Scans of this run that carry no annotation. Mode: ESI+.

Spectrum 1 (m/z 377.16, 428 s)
High, over 50%: m/z 377.157
Mid, 15 to 50%: m/z 81.070,109.065,137.060,211.111,285.148,299.163,331.153,359.148,359.186

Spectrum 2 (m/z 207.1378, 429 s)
High, over 50%: m/z 147.117,151.075,189.127,207.138
Mid, 15 to 50%: m/z 107.085,109.101,119.085,147.080,161.132,165.127

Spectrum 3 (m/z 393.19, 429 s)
High, over 50%: m/z 393.190
Mid, 15 to 50%: m/z 157.101,241.122,255.138,301.143,315.158,329.174,343.154,357.169,375.181

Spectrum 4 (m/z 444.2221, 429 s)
High, over 50%: m/z 271.132,299.127,317.137,331.153,349.128,349.164,377.159,395.123,395.174,409.189

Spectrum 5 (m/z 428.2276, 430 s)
High, over 50%: m/z 301.143,315.158,333.132,333.169,351.143,361.164,375.181,379.132,379.180,393.195

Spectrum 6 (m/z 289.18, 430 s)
High, over 50%: m/z 231.138,289.177
Mid, 15 to 50%: m/z 185.132,187.111,189.127,205.122,213.127,219.138,229.157,271.169

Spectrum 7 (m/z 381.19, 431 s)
High, over 50%: m/z 187.111,229.122,243.101,243.138,285.148,303.122,303.158,363.181,381.190
Mid, 15 to 50%: m/z 257.152

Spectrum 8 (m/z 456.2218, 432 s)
High, over 50%: m/z 199.111,301.143,311.127,329.138,343.154,361.164,389.159,403.170,407.174,421.186

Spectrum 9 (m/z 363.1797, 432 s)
High, over 50%: m/z 345.169,363.180
Mid, 15 to 50%: m/z 215.106,229.122,257.153,285.148,299.164,317.174,327.158,331.155

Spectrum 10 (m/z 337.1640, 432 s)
High, over 50%: m/z 319.153,337.163
Mid, 15 to 50%: m/z 171.117,199.111,217.122,235.132,245.117,259.133,273.148,291.158

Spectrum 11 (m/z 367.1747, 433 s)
High, over 50%: m/z 112.112,229.122,271.132,289.143,349.163,367.173
Mid, 15 to 50%: m/z 173.096,215.106,243.138,257.117

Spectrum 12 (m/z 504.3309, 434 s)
High, over 50%: m/z 110.096,504.336
Mid, 15 to 50%: m/z 81.070,93.070,95.049,107.085,135.080,151.075,447.345,486.320

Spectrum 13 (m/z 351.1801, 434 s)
High, over 50%: m/z 273.148,287.164,315.158,319.121,333.170,351.180
Mid, 15 to 50%: m/z 119.085,157.101,187.112,213.127

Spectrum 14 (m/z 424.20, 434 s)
High, over 50%: m/z 199.111,297.112,311.127,329.138,361.162,371.187,375.140,389.158,389.197,407.165

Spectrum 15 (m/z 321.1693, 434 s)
High, over 50%: m/z 303.158,321.169
Mid, 15 to 50%: m/z 201.090,215.107,243.101,243.138,257.153,261.112,261.148,275.164

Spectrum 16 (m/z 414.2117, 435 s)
High, over 50%: m/z 287.127,301.143,319.153,333.169,347.149,365.159,379.175
Mid, 15 to 50%: m/z 259.133,273.146,361.163

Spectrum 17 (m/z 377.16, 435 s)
High, over 50%: m/z 377.158
Mid, 15 to 50%: m/z 81.070,137.060,239.106,271.132,299.127,299.164,331.154,359.148,359.186

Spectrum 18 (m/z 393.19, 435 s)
High, over 50%: m/z 255.138,315.159,329.174,375.181,393.191
Mid, 15 to 50%: m/z 157.101,269.153,297.148,301.143,343.154

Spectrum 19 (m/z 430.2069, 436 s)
High, over 50%: m/z 275.128,303.122,317.138,321.133,335.148,363.142,381.154,395.169
Mid, 15 to 50%: m/z 285.112,345.170

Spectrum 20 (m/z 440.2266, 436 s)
High, over 50%: m/z 327.158,345.170,359.185,373.164,387.177,391.179,405.195,423.210
Mid, 15 to 50%: m/z 299.127,345.132

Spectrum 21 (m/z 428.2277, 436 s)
High, over 50%: m/z 273.113,315.159,333.132,333.169,347.185,361.164,375.180,379.132,379.179,393.195

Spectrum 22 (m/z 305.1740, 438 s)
High, over 50%: m/z 173.096,287.164,305.174
Mid, 15 to 50%: m/z 109.065,157.101,185.096,227.143,245.116,245.153,259.169

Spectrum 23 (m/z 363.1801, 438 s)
High, over 50%: m/z 345.169,363.179
Mid, 15 to 50%: m/z 135.080,157.101,205.097,225.128,285.148,299.164,317.175,327.159

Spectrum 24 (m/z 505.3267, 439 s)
High, over 50%: m/z 487.316,505.327
Mid, 15 to 50%: m/z 469.306
Low, up to 15%: m/z 177.091,389.279,425.316

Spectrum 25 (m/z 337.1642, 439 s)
High, over 50%: m/z 217.122,235.133,259.132,305.138,319.154,337.163
Mid, 15 to 50%: m/z 171.117,231.138,245.117,273.148

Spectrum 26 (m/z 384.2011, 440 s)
High, over 50%: m/z 289.143,307.153,335.148,349.164,367.175
Mid, 15 to 50%: m/z 271.133,303.159,317.138,321.169,335.233

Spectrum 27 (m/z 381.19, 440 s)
High, over 50%: m/z 119.085,201.090,215.107,243.138,285.148,303.159,331.154,349.123,363.182,381.191

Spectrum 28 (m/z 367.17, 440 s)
High, over 50%: m/z 187.112,229.122,257.117,271.133,289.143,317.138,349.164,367.174
Mid, 15 to 50%: m/z 275.128,335.149

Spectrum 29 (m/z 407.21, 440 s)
High, over 50%: m/z 93.070,105.070,123.081,241.123,311.164,329.137,329.175,407.209
Mid, 15 to 50%: m/z 135.080,389.200

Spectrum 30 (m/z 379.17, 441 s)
High, over 50%: m/z 301.143,379.174
Mid, 15 to 50%: m/z 171.116,213.127,241.123,255.138,273.148,319.153,347.150,361.163

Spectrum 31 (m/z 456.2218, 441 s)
High, over 50%: m/z 283.132,301.143,329.138,343.153,361.164,371.147,375.180,389.158,407.173,421.184

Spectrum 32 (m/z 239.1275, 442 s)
High, over 50%: m/z 161.096,165.091,179.106,207.101,239.127
Mid, 15 to 50%: m/z 83.086,107.085,119.085,133.101,137.096

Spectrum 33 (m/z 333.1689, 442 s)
High, over 50%: m/z 315.158,333.169
Mid, 15 to 50%: m/z 107.085,171.117,173.096,213.127,255.138,269.153,287.164,315.195

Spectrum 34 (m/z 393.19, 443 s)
High, over 50%: m/z 315.159,375.179,393.190
Mid, 15 to 50%: m/z 161.096,215.107,255.138,297.148,301.142,343.155,361.167

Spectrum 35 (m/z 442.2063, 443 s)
High, over 50%: m/z 315.122,315.159,333.132,347.148,347.182,375.141,375.185,393.150,407.162,407.208

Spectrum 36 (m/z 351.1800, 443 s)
High, over 50%: m/z 157.101,171.116,213.127,231.101,273.148,287.164,305.174,315.158,333.169,351.180

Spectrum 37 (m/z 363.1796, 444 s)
High, over 50%: m/z 345.170,363.180
Mid, 15 to 50%: m/z 109.065,157.101,257.153,285.148,299.164,303.159,317.175,331.154

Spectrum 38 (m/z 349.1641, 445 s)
High, over 50%: m/z 349.163
Mid, 15 to 50%: m/z 229.122,243.137,257.154,271.133,285.148,303.158,313.179,331.153,331.190

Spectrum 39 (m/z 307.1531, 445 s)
High, over 50%: m/z 149.096,229.122,247.132,307.153
Mid, 15 to 50%: m/z 159.117,187.112,215.106,275.128,289.143,289.179

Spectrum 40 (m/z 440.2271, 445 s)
High, over 50%: m/z 327.158,345.169,359.185,373.164,387.177,391.179,405.193,423.209
Mid, 15 to 50%: m/z 345.133,391.129

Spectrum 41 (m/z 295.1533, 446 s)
High, over 50%: m/z 217.122,235.132,295.152
Mid, 15 to 50%: m/z 175.075,175.112,189.127,203.106,214.158,263.127,277.143

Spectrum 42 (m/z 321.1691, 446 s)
High, over 50%: m/z 303.158,321.169
Mid, 15 to 50%: m/z 201.091,229.122,243.138,257.153,261.148,275.164,285.148,289.144

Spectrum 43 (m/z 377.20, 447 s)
High, over 50%: m/z 377.195
Mid, 15 to 50%: m/z 105.070,157.100,171.117,173.096,199.111,229.122,299.164,341.174,359.186

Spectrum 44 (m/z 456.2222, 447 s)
High, over 50%: m/z 283.132,301.143,329.138,343.153,347.148,361.164,375.180,389.157,407.172,421.181

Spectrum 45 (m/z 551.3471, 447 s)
High, over 50%: m/z 551.349
Mid, 15 to 50%: m/z 303.206,471.286
Low, up to 15%: m/z 93.070,109.065,123.080,152.107,285.197,453.276,533.339

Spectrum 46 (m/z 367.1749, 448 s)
High, over 50%: m/z 215.107,229.122,243.138,257.117,271.133,275.128,289.143,335.149,349.163,367.174

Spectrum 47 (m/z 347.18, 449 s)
High, over 50%: m/z 329.174,347.185
Mid, 15 to 50%: m/z 107.085,171.117,227.106,241.122,269.152,283.168,287.163,301.179

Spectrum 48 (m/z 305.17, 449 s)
High, over 50%: m/z 287.164,305.174
Mid, 15 to 50%: m/z 171.117,181.086,199.112,227.106,227.143,245.116,245.153,259.169

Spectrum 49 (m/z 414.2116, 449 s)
High, over 50%: m/z 273.149,287.127,301.143,305.137,319.153,347.148,365.159,379.175,397.186
Mid, 15 to 50%: m/z 337.164

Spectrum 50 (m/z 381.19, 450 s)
High, over 50%: m/z 215.107,229.122,243.101,243.138,257.153,271.133,285.148,303.159,363.182,381.191

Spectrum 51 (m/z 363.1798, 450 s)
High, over 50%: m/z 345.170,363.180
Mid, 15 to 50%: m/z 157.101,225.127,239.143,257.154,285.148,299.164,317.174,327.158

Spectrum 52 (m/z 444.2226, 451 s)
High, over 50%: m/z 257.116,271.132,299.127,317.138,349.164,377.159,395.172,409.187
Mid, 15 to 50%: m/z 275.127,345.133

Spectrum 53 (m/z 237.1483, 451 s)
High, over 50%: m/z 237.148
Mid, 15 to 50%: m/z 123.080,125.096,177.127
Low, up to 15%: m/z 113.060,145.101,159.117,177.091,205.122,219.138

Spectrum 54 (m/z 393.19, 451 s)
High, over 50%: m/z 393.189
Mid, 15 to 50%: m/z 107.085,119.085,255.138,297.148,315.159,343.153,361.128,361.162,375.178

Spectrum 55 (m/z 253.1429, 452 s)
High, over 50%: m/z 121.101,147.117,175.112,193.122,221.117,253.143
Mid, 15 to 50%: m/z 107.085,119.085,133.101,161.096

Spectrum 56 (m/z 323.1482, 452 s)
High, over 50%: m/z 323.147
Mid, 15 to 50%: m/z 125.059,157.101,203.106,217.122,231.101,245.117,263.127,291.122,305.174

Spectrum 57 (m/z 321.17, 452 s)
High, over 50%: m/z 303.158,321.168
Mid, 15 to 50%: m/z 201.127,215.143,229.122,243.138,257.153,261.148,275.164,289.143

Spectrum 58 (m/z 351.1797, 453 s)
High, over 50%: m/z 171.117,231.101,231.137,255.137,259.133,273.148,287.164,319.154,333.169,351.179

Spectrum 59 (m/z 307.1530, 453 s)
High, over 50%: m/z 307.152
Mid, 15 to 50%: m/z 145.101,173.096,187.111,215.107,229.122,247.132,275.128,289.143,289.179

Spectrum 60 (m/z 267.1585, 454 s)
High, over 50%: m/z 207.138,217.122,235.133,267.159
Mid, 15 to 50%: m/z 97.065,147.080,189.127,193.122,207.102,249.148

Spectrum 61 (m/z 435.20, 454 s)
High, over 50%: m/z 93.070,95.049,109.065,119.085,121.101,145.101,297.147,357.170,403.180,417.189

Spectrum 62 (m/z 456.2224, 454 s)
High, over 50%: m/z 329.138,343.153,361.164,389.158,403.168,407.171,421.180
Mid, 15 to 50%: m/z 269.116,375.143,379.178

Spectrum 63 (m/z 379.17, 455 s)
High, over 50%: m/z 379.173
Mid, 15 to 50%: m/z 171.117,227.107,241.121,255.138,283.132,287.128,301.143,347.148,361.164

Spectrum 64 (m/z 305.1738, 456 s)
High, over 50%: m/z 287.163,305.173
Mid, 15 to 50%: m/z 157.101,171.117,185.132,199.111,227.142,245.116,245.153,259.169

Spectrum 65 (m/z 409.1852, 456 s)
High, over 50%: m/z 225.128,299.127,409.188
Mid, 15 to 50%: m/z 93.070,211.112,229.123,271.132,331.153,359.148,377.158

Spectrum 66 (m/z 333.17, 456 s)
High, over 50%: m/z 333.169
Mid, 15 to 50%: m/z 157.101,227.143,241.122,255.138,269.153,273.148,287.163,315.158,315.195

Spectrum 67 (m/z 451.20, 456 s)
High, over 50%: m/z 451.198
Mid, 15 to 50%: m/z 93.070,107.085,109.065,119.085,145.102,147.080,159.080,391.221,419.170

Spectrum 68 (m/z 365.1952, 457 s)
High, over 50%: m/z 247.108,301.179,333.141,347.185,365.196
Mid, 15 to 50%: m/z 157.101,171.117,199.111,287.164,329.174

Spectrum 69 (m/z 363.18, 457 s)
High, over 50%: m/z 345.169,363.180
Mid, 15 to 50%: m/z 95.085,157.101,243.137,257.153,267.138,285.148,303.159,317.174

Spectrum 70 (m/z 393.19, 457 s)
High, over 50%: m/z 109.065,119.085,255.138,269.153,283.132,297.148,315.158,329.174,357.168,375.178

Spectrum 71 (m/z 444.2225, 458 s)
High, over 50%: m/z 257.117,317.138,331.153,335.149,345.133,349.165,377.159,395.173,409.183
Mid, 15 to 50%: m/z 215.108

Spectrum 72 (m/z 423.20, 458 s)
High, over 50%: m/z 95.049,157.101,161.096,207.090,215.106,267.138,285.148,345.170,373.163,423.205

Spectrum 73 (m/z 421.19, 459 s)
High, over 50%: m/z 93.070,95.049,107.085,109.065,119.085,269.153,283.132,403.170
Mid, 15 to 50%: m/z 255.137,389.155

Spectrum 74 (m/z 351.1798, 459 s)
High, over 50%: m/z 273.148,287.164,333.169,351.180
Mid, 15 to 50%: m/z 157.101,259.133,291.158,301.143,305.174,315.158

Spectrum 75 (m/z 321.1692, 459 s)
High, over 50%: m/z 321.168
Mid, 15 to 50%: m/z 107.085,157.101,159.117,187.111,201.127,243.138,261.148,275.164,303.158

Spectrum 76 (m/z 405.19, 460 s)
High, over 50%: m/z 405.189
Mid, 15 to 50%: m/z 93.070,105.070,119.086,267.137,281.153,327.159,345.170,373.166,387.177

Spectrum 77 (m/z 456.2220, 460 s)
High, over 50%: m/z 329.138,361.164,389.157,407.171,421.182
Mid, 15 to 50%: m/z 269.117,283.132,301.142,343.154,347.149

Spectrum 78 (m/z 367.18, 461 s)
High, over 50%: m/z 109.065,173.096,187.112,201.091,215.106,229.122,257.117,271.133,289.143,335.148

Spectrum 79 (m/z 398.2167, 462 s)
High, over 50%: m/z 271.133,289.143,303.159,317.175,331.153,345.169,349.127,349.164,363.180,381.194

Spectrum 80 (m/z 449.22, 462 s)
High, over 50%: m/z 449.224
Mid, 15 to 50%: m/z 95.049,105.069,107.085,109.065,119.085,133.101,157.101,161.096,431.205

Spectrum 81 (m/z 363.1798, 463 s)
High, over 50%: m/z 345.169,363.179
Mid, 15 to 50%: m/z 107.085,243.137,257.153,285.148,299.163,313.143,317.174,327.159

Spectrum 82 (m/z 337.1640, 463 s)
High, over 50%: m/z 151.075,235.133,337.163
Mid, 15 to 50%: m/z 97.028,171.117,217.122,231.138,259.133,305.138,319.154

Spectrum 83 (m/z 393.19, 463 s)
High, over 50%: m/z 393.189
Mid, 15 to 50%: m/z 109.065,171.117,255.138,269.153,297.148,315.159,343.154,361.168,375.179

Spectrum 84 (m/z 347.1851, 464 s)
High, over 50%: m/z 347.185
Mid, 15 to 50%: m/z 93.070,107.085,199.111,269.153,283.169,287.161,301.179,315.159,329.174

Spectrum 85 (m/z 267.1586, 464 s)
High, over 50%: m/z 207.138,235.133,267.159
Mid, 15 to 50%: m/z 97.065,151.075,189.127,193.122,217.122
Low, up to 15%: m/z 139.075,151.112

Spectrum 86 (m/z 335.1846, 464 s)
High, over 50%: m/z 303.159,317.174,335.185
Mid, 15 to 50%: m/z 173.096,187.112,215.107,229.122,257.154,275.127,317.214

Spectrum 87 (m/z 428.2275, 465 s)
High, over 50%: m/z 301.143,315.159,319.117,319.154,333.169,361.164,375.179,379.133,379.178,393.194

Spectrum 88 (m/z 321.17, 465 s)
High, over 50%: m/z 321.168
Mid, 15 to 50%: m/z 243.138,257.153,261.148,275.164,289.143,303.159
Low, up to 15%: m/z 173.096,201.091,215.107

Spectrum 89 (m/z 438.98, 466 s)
High, over 50%: m/z 144.987
Mid, 15 to 50%: m/z 113.060,146.985
Low, up to 15%: m/z 98.958,109.011,110.018,148.973,180.964,182.961,327.004

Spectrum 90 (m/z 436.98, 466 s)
High, over 50%: m/z 144.987
Mid, 15 to 50%: m/z 113.060
Low, up to 15%: m/z 96.961,109.011,113.015,146.976,180.964,186.998,325.007

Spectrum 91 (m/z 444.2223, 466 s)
High, over 50%: m/z 289.143,303.122,317.138,335.149,349.164,363.144,377.159,395.171,409.185,426.303

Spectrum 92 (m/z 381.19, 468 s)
High, over 50%: m/z 229.122,243.101,243.138,271.133,285.148,289.143,303.158,331.153,363.179,381.191

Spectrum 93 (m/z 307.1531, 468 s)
High, over 50%: m/z 109.101,187.112,229.122,247.131,275.127,289.179,307.153
Mid, 15 to 50%: m/z 159.117,173.096,201.127

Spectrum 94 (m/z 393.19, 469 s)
High, over 50%: m/z 119.085,227.107,255.137,315.159,343.154,361.164,375.179,375.225,393.189
Mid, 15 to 50%: m/z 95.049

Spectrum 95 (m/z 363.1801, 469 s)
High, over 50%: m/z 345.169,363.179
Mid, 15 to 50%: m/z 83.049,171.116,225.128,257.153,285.148,299.163,303.159,331.153

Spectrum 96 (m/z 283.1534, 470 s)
High, over 50%: m/z 165.091,209.081,223.132
Mid, 15 to 50%: m/z 109.065,125.096,149.060,191.106,205.122,227.091,233.117

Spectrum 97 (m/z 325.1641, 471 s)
High, over 50%: m/z 205.122,233.117,265.143,325.165
Mid, 15 to 50%: m/z 187.112,191.106,215.107,247.132,266.153,293.138

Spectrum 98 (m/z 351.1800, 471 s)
High, over 50%: m/z 273.148,333.169,351.179
Mid, 15 to 50%: m/z 105.070,171.117,175.112,259.133,287.164,289.177,319.154

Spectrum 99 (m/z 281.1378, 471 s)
High, over 50%: m/z 99.044,151.075,161.096,189.091,203.107,221.117,231.101,249.112,267.122,281.138

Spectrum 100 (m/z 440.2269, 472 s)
High, over 50%: m/z 345.169,373.164,391.178,405.190,440.222
Mid, 15 to 50%: m/z 285.148,313.143,327.159,359.186,377.196
